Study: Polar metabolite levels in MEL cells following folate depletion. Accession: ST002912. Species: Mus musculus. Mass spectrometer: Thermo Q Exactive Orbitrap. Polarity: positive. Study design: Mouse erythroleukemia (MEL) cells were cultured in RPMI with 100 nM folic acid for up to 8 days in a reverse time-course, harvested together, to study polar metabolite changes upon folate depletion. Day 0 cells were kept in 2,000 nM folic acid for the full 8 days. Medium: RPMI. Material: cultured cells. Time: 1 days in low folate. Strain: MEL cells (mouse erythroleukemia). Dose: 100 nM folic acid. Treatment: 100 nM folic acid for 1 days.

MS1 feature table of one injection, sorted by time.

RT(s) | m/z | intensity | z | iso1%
444 | 297.079 | 1.1e5 | - | -
444 | 326.017 | 1.0e5 | - | -
444 | 414.246 | 1.0e5 | - | -
444 | 253.116 | 9.6e4 | - | -
444 | 259.238 | 9.5e4 | - | -
444 | 512.413 | 9.5e4 | - | -
444 | 274.134 | 8.4e4 | - | -
447 | 337.160 | 7.0e5 | - | -
447 | 121.087 | 3.7e5 | - | -
447 | 368.166 | 2.9e5 | 1 | 8
447 | 420.319 | 2.2e5 | - | -
447 | 264.107 | 1.5e5 | - | -
447 | 378.132 | 1.4e5 | - | -
447 | 444.162 | 1.3e5 | - | -
447 | 398.228 | 1.3e5 | - | -
447 | 432.280 | 1.1e5 | - | -
447 | 294.130 | 1.1e5 | - | -
447 | 514.313 | 1.1e5 | 1 | 11
447 | 344.227 | 1.0e5 | - | -
447 | 336.104 | 8.8e4 | - | -
447 | 284.099 | 8.8e4 | - | -
449 | 228.087 | 6.4e5 | - | -
449 | 245.113 | 4.6e5 | - | -
449 | 220.093 | 3.2e5 | - | -
449 | 154.027 | 3.0e5 | - | -
449 | 237.148 | 3.0e5 | - | -
449 | 194.102 | 2.8e5 | - | -
449 | 329.098 | 2.4e5 | - | -
449 | 506.347 | 2.2e5 | 1 | 49
449 | 501.390 | 1.8e5 | 1 | 15
449 | 310.107 | 1.6e5 | - | -
449 | 394.352 | 1.3e5 | - | -
449 | 352.061 | 1.3e5 | - | -
449 | 359.254 | 1.3e5 | - | -
449 | 289.102 | 1.1e5 | - | -
449 | 483.230 | 1.1e5 | - | -
449 | 457.111 | 1.1e5 | - | -
449 | 298.346 | 9.1e4 | - | -
451 | 116.079 | 6.7e5 | - | -
451 | 786.163 | 5.9e5 | 1 | 43
